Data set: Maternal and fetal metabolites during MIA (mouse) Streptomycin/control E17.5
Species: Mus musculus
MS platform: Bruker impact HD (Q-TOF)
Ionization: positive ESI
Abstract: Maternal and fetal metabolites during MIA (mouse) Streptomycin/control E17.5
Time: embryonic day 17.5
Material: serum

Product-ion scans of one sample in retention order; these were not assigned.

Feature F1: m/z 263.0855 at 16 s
MZ: 80.948 82.945 142.964 144.049 196.870 203.053 204.026 204.063 206.058 221.020 227.970 244.084
I(rel): 29 38 4 3 5 100 4 12 3 5 4 3

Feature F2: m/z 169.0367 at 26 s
MZ: 89.059 101.022 131.953 144.987 150.058 163.010 165.005 169.038
I(rel): 9 11 10 17 5 7 5 100

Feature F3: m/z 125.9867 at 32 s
MZ: 84.961 102.919 102.970 110.075 115.032 118.008 121.965 125.987
I(rel): 100 12 10 5 24 10 11 14

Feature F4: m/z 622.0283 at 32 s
MZ: 143.051 162.968 207.977 232.923 245.933 250.904 269.953 289.942 311.000 351.963 356.961 383.686 393.975 396.928 400.915 417.882 455.998 469.328 475.930 476.003 478.005 488.593 540.013 562.845 568.616 611.020 619.701 622.030
I(rel): 3 3 2 3 6 2 5 3 2 3 3 3 4 2 3 3 2 2 2 4 2 2 11 2 4 2 3 100

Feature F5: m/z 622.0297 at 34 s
MZ: 127.946 189.964 216.901 225.933 248.913 269.925 289.944 329.954 336.947 343.008 349.967 351.962 371.415 372.955 377.961 388.206 393.930 413.974 414.965 448.273 455.994 461.852 463.780 500.989 509.837 540.008 558.302 622.028
I(rel): 4 4 4 6 5 4 5 4 16 7 4 5 5 4 5 5 4 5 4 4 5 4 4 4 4 4 5 100

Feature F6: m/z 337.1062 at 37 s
MZ: 84.960 202.951 209.078 217.013 220.967 249.893 252.932 260.887 264.880 271.064 284.880 310.933 329.945 335.124 335.173 335.307 337.107
I(rel): 13 7 6 9 9 13 13 7 12 7 5 6 12 7 13 9 100

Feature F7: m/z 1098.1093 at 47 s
MZ: 118.059 127.075 130.053 160.076 161.080 162.083 162.823 173.078 177.103 178.107 276.089 342.917 412.874 639.767 694.666 730.226 761.211 761.668 770.109 782.930 786.400 922.006 922.998 977.914 985.293 1047.949 1048.624 1049.972
I(rel): 3 3 2 100 16 3 5 3 90 13 5 2 3 3 4 3 3 3 3 2 3 7 5 3 4 4 4 3

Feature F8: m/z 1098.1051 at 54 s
MZ: 160.040 160.076 161.076 177.104 178.105 353.788 487.752 565.957 677.962 740.768 780.669 789.971 809.889 846.824 855.666 923.001 1029.647 1029.904 1031.910
I(rel): 3 93 14 100 7 4 2 4 2 3 2 2 2 2 3 2 3 2 2

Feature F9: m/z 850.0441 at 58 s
MZ: 240.023 389.248 403.800 428.990 494.169 496.747 513.132 519.316 523.958 535.867 542.808 563.967 580.668 580.769 583.963 617.249 655.979 658.304 675.952 692.221 693.988 720.760 729.832 745.386 747.366 807.893 808.006 809.013
I(rel): 8 10 6 6 6 7 10 7 7 7 6 13 6 6 7 6 8 11 10 5 5 9 5 10 9 6 100 13

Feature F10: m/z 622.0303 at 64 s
MZ: 83.021 167.921 168.012 245.942 247.930 267.950 274.933 287.943 290.014 331.948 349.961 351.956 352.946 367.011 415.973 429.291 446.447 477.985 485.359 492.306 523.334 540.015 548.575 554.852 558.016 576.700 583.576 622.029
I(rel): 3 4 3 16 5 3 4 4 3 6 4 3 3 3 3 3 4 7 4 4 3 5 3 5 4 3 3 100

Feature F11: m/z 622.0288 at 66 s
MZ: 164.959 201.107 204.982 248.915 248.981 250.975 254.934 266.934 269.940 289.843 290.933 310.938 319.008 327.924 336.950 371.974 397.300 414.962 415.979 471.411 475.944 476.010 477.997 502.331 523.094 540.007 597.598 622.027
I(rel): 3 5 5 5 4 4 4 4 5 4 3 3 3 3 4 3 4 4 6 4 3 8 3 5 3 14 5 100

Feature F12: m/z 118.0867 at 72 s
MZ: 116.967 118.087
I(rel): 12 100

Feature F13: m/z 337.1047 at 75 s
MZ: 87.100 165.003 168.953 172.074 246.954 250.844 263.981 264.903 277.828 285.081 288.870 288.996 306.040 314.867 315.381 329.155 331.129 333.867 335.168 337.106
I(rel): 13 7 10 12 14 4 8 9 7 6 9 7 7 10 9 14 9 8 9 100

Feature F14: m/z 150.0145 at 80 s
MZ: 84.961 102.970 120.982 122.013 128.016 128.981 130.934 135.049 138.952 140.946 144.963 146.027 150.015
I(rel): 10 6 5 10 7 4 9 11 7 12 4 11 100

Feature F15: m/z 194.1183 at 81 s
MZ: 84.961 118.945 118.993 135.024 135.044 147.029 148.988 170.972 172.992 178.963 184.969 188.886 194.121
I(rel): 9 9 5 13 100 23 8 10 9 6 11 14 95

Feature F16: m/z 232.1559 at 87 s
MZ: 85.029 127.076 131.972 144.959 146.980 150.937 154.990 158.992 168.946 169.037 173.079 180.982 184.964 187.872 190.965 192.891 202.992 205.996 208.974 221.058 223.048 232.157
I(rel): 93 9 7 11 10 10 14 12 8 11 11 11 8 8 9 12 12 10 10 8 7 100

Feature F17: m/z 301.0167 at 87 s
MZ: 105.067 165.161 171.064 177.939 184.083 185.078 185.116 186.090 186.130 187.001 187.992 192.017 194.885 197.135 204.028 206.028 215.970 219.045 219.949 221.060 222.067 223.057 229.024 255.953 257.019 276.958 279.874 301.017
I(rel): 5 9 8 7 6 14 9 71 9 4 5 6 7 7 12 10 7 10 7 100 24 18 8 5 11 6 6 38

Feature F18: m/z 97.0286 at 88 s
MZ: 87.006
I(rel): 100

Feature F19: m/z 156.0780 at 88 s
MZ: 96.043 116.976 122.963 125.003 128.986 129.030 132.965 133.952 134.057 142.041 156.078
I(rel): 10 6 10 15 9 10 6 6 11 7 100

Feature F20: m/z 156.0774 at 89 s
MZ: 86.994 97.075 113.945 113.960 124.046 126.969 131.970 141.056 145.014 146.999 154.050 156.077
I(rel): 11 9 7 5 7 6 8 11 9 4 9 100

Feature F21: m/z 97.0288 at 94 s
MZ: 77.998 86.009 87.002 95.012
I(rel): 100 62 77 25

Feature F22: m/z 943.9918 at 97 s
MZ: 75.096 174.936 199.072 328.921 360.417 361.933 393.478 439.969 440.903 477.018 489.557 509.734 573.355 586.846 647.889 733.798 755.239 767.332 772.759 780.272 784.771 834.720 844.460 850.619 874.697 875.762 895.760 944.004
I(rel): 11 11 12 13 14 14 8 10 12 11 8 9 12 10 15 13 11 10 10 11 14 20 8 9 9 9 13 100

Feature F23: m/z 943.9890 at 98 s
MZ: 115.046 326.830 363.829 404.969 420.427 514.754 530.249 535.892 555.887 564.823 580.417 636.945 677.973 716.853 774.705 781.832 788.822 800.723 816.380 817.493 837.880 858.334 901.862 921.429 922.013 940.985 941.454 943.986
I(rel): 19 8 8 9 10 9 9 9 13 10 8 11 10 8 12 8 8 8 13 8 8 12 8 11 10 9 9 100

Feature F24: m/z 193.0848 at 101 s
MZ: 118.039 132.978 135.048 136.953 144.958 146.939 151.197 151.951 163.942 163.965 168.925 168.979 174.065 193.084
I(rel): 6 10 13 7 5 6 9 7 6 7 5 9 6 100

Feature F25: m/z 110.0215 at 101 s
MZ: 77.999 86.004 86.070 87.005 96.010 97.009 98.864 98.954 99.017 99.946 105.016 110.021
I(rel): 9 8 5 100 48 28 12 9 17 7 12 26

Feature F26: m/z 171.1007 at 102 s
MZ: 84.959 101.058 111.079 116.964 129.086 130.012 131.999 134.941 148.018 149.948 150.014 164.962 167.026 167.951 171.100
I(rel): 6 14 6 6 8 5 6 5 6 7 10 11 6 6 100

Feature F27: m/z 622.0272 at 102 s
MZ: 80.953 114.057 153.963 212.917 230.927 231.065 248.912 248.988 288.929 323.837 388.903 393.966 396.872 413.988 414.989 415.970 434.992 477.996 480.833 480.959 492.498 524.012 539.996 550.378 551.097 590.500 592.532 622.033
I(rel): 4 5 5 4 4 4 6 4 8 7 5 9 5 11 4 7 5 7 6 6 5 4 6 5 5 6 4 100

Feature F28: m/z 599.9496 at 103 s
MZ: 86.096 120.086 171.082 186.109 189.088 217.085 243.108 243.145 261.997 283.103 331.948 347.931 372.044 383.153 403.680 426.458 427.175 438.674 445.254 446.270 458.709 461.234 494.711 562.213 574.284 584.280 593.612 599.949
I(rel): 19 18 29 9 12 16 8 10 9 13 8 8 10 8 9 10 9 9 28 17 10 10 11 10 10 10 12 100

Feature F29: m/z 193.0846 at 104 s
MZ: 85.102 130.970 133.067 135.041 139.004 150.131 150.933 152.954 153.087 154.941 155.948 156.960 158.035 168.950 168.979 181.975 188.026 193.086
I(rel): 4 4 3 8 3 2 6 3 4 3 3 4 2 3 5 3 3 100

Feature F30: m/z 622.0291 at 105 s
MZ: 127.000 152.147 196.940 208.965 226.917 226.991 247.935 249.995 263.960 269.935 331.960 333.943 355.881 401.414 411.962 432.862 438.886 468.887 477.996 484.081 505.828 532.541 540.018 552.964 565.531 589.780 595.917 622.029
I(rel): 9 5 5 7 5 6 9 4 4 5 11 7 9 6 6 5 5 4 12 5 6 6 9 5 7 6 5 100

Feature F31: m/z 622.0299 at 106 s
MZ: 135.001 162.959 174.047 185.947 226.969 243.947 245.932 247.934 264.960 267.957 271.957 283.959 316.910 331.956 333.685 338.875 392.017 394.981 432.880 447.016 448.927 450.397 475.497 484.436 534.409 540.011 577.733 622.028
I(rel): 5 6 6 6 12 5 5 8 6 6 5 11 5 5 7 5 5 5 5 7 5 5 6 5 6 8 6 100

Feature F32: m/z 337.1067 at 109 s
MZ: 120.965 136.062 148.007 155.001 159.948 169.018 189.084 222.949 231.085 236.882 263.885 277.088 283.081 295.041 312.002 313.181 315.884 316.031 323.241 334.182 334.924 337.106
I(rel): 11 14 13 6 6 11 10 7 11 6 10 10 7 7 5 8 8 10 6 7 12 100

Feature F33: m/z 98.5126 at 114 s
MZ: 78.000 82.991 87.004 96.009
I(rel): 17 20 100 49

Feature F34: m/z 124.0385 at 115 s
MZ: 90.947 99.947 113.965 119.001 124.040
I(rel): 4 5 5 4 100

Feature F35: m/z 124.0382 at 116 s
MZ: 107.056 113.967 119.023 124.038
I(rel): 8 20 8 100

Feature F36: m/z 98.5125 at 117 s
MZ: 87.005 90.948 96.010
I(rel): 77 17 100

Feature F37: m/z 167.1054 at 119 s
MZ: 84.963 114.967 124.962 125.978 128.020 136.013 143.997 144.963 151.094 162.005 167.105
I(rel): 4 3 6 4 7 4 15 6 4 8 100

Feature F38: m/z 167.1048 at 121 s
MZ: 84.960 117.038 121.962 122.074 125.980 129.038 137.096 143.998 144.998 149.099 162.010 167.105
I(rel): 18 6 5 5 17 3 6 8 7 6 17 100

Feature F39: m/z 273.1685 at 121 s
MZ: 83.020 140.001 144.978 168.004 170.931 191.970 199.964 201.060 208.902 213.105 237.964 243.007 247.035 251.047 252.003 253.031 273.167
I(rel): 8 8 7 7 10 4 10 8 4 7 5 6 11 8 10 19 100

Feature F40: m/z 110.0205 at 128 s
MZ: 77.997 87.004 88.006 95.856 96.011 96.027 96.068 99.014 104.020 105.014 108.021
I(rel): 11 100 19 10 40 9 12 17 13 9 11

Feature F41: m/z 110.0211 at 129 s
MZ: 85.052 87.004 88.004 96.010 97.989 98.022 98.995 99.013 110.022
I(rel): 14 74 15 100 14 28 22 38 16

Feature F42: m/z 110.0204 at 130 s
MZ: 78.001 85.988 86.005 86.019 87.004 90.947 96.010 98.014 105.014 110.020
I(rel): 16 18 13 20 100 8 97 19 16 18

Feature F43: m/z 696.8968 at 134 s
MZ: 89.061 133.093 155.068 177.111 201.113 229.126 277.099 287.148 314.943 327.201 349.180 445.058 481.266 514.814 568.337 569.825 574.813 666.899 677.400 677.845 677.902 685.936 686.286 686.413 688.389 688.868 689.395 694.431
I(rel): 100 52 38 99 30 30 44 43 34 53 63 33 65 33 34 35 32 30 50 38 40 51 32 50 72 81 62 42

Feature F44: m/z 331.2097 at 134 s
MZ: 149.060 151.078 159.050 183.034 214.986 225.111 251.986 255.100 264.950 265.067 266.855 267.999 274.058 278.835 283.911 290.980 303.104 329.158 329.193 331.209
I(rel): 6 3 3 3 5 3 2 3 4 3 4 3 4 3 3 3 3 3 10 100

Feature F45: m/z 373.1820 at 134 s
MZ: 159.028 165.049 172.959 176.972 182.881 212.866 215.135 222.945 226.913 254.946 263.079 267.016 268.923 285.225 287.146 291.091 312.926 321.022 327.825 347.860 349.022 350.279 350.969 356.097 356.240 356.948 371.190 373.183
I(rel): 9 7 9 8 11 8 7 10 5 7 10 7 5 6 8 9 6 7 5 4 9 8 8 6 5 7 7 100

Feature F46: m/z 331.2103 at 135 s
MZ: 105.000 132.056 142.009 149.062 150.063 157.017 178.975 195.136 207.060 227.034 228.934 229.043 242.030 243.991 245.069 246.989 259.755 264.009 271.129 280.031 281.008 289.113 304.950 306.854 314.896 329.145 329.200 331.212
I(rel): 2 3 3 3 2 4 3 3 2 4 4 2 2 6 4 4 5 3 3 3 4 5 11 3 3 3 18 100

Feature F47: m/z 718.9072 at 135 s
MZ: 87.042 89.061 131.054 133.087 137.061 188.106 219.124 231.111 265.178 283.176 289.955 309.156 371.239 419.243 526.289 537.932 627.111 662.943 680.044 690.805 691.920 696.863 703.417 710.401 710.901 711.404 716.947 718.914
I(rel): 30 51 12 42 12 12 16 12 11 16 11 12 19 14 17 12 11 15 11 13 12 14 13 23 32 21 20 100

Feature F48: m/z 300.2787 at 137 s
MZ: 84.083 123.075 126.986 133.929 135.080 140.144 167.059 173.006 173.953 200.940 204.930 208.178 209.153 213.955 230.997 235.160 236.173 257.246 261.099 263.739 264.239 269.938 276.070 278.961 279.032 290.067 298.217 300.278
I(rel): 5 4 4 5 5 28 5 4 5 6 5 4 9 8 7 8 4 4 4 4 4 4 4 5 4 4 4 100

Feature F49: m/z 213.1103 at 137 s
MZ: 84.960 113.060 121.104 127.992 131.934 137.908 143.998 149.934 162.005 165.005 167.021 173.024 183.928 192.013 193.085 193.993 195.107 200.854 202.057 210.089 211.087 213.109
I(rel): 14 11 10 13 10 11 14 10 10 12 10 6 9 9 11 11 10 10 13 4 8 100

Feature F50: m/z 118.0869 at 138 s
MZ: 90.948 100.111 118.087
I(rel): 5 4 100

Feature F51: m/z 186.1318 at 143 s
MZ: 75.028 83.085 111.940 113.963 116.961 119.958 127.083 131.971 134.036 136.082 139.026 144.994 145.105 157.980 161.969 161.986 162.008 162.992 163.115 164.051 164.114 175.044 181.015 181.126 181.950 182.128 183.019 186.130
I(rel): 20 6 12 6 18 7 6 7 17 12 11 8 8 10 7 11 8 7 100 13 11 7 17 59 22 7 10 91
